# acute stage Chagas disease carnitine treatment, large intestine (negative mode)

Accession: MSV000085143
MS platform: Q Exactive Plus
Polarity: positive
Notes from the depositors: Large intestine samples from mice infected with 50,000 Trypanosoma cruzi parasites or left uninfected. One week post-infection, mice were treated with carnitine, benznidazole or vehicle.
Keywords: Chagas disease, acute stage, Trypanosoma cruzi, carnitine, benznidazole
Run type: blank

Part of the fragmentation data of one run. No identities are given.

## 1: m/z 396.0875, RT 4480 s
336.0654 100
396.0864 56
104.9925 40
216.0237 36
62.9823 27
104.0084 14
132.9870 13
172.0346 11
144.0394 4
268.0790 3
318.0563 3
198.0124 3
64.9780 3
286.0875 3
378.0778 2
146.0188 2

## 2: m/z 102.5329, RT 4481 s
56.9655 100
70.0131 50
79.0183 33
59.0609 10
88.0235 8
61.0078 4
60.0811 2
59.9070 2
77.9807 2

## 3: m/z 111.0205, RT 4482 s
88.0045 100
97.0098 21
78.9994 13
56.9654 10
79.0183 7
60.0449 5
83.0607 4
111.0203 4
87.0040 3
68.0079 3

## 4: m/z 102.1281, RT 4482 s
56.9654 100
79.0183 41
70.0131 32
102.1281 9
88.0234 8
61.0077 6

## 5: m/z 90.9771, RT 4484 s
73.0846 100
70.9611 65
65.0390 29

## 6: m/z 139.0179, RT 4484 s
56.9654 100
97.9915 13
121.0396 6

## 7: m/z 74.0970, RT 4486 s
74.0969 100
56.0501 42
57.0341 16
57.0454 3
70.0657 1

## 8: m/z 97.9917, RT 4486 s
56.9655 100
70.0657 5

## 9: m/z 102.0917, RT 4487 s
56.9655 100
79.0183 49
70.0131 39
61.0079 11
88.0233 7
102.0915 5

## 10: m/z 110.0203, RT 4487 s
87.0044 100
77.9992 51
69.0452 10
110.0201 7
96.0097 4
72.9376 4
90.9481 3
82.0654 3
68.9940 2
68.0499 2
99.0138 2

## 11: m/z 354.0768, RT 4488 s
354.0765 100
132.9872 91
244.0783 39
104.9925 25
336.0660 25
62.9824 16
216.0250 15
226.0690 10
104.0085 10
146.0186 8
206.0394 7
172.0345 7
64.9779 3
72.0812 3
144.0396 3
56.9655 3
198.0518 2

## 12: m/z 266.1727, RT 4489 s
266.1716 100
56.9654 14
69.9050 11
69.9010 7
243.0532 6
225.0414 4
225.0783 3
158.0497 3
243.0884 3
55.0548 3
207.0512 3
164.1560 3
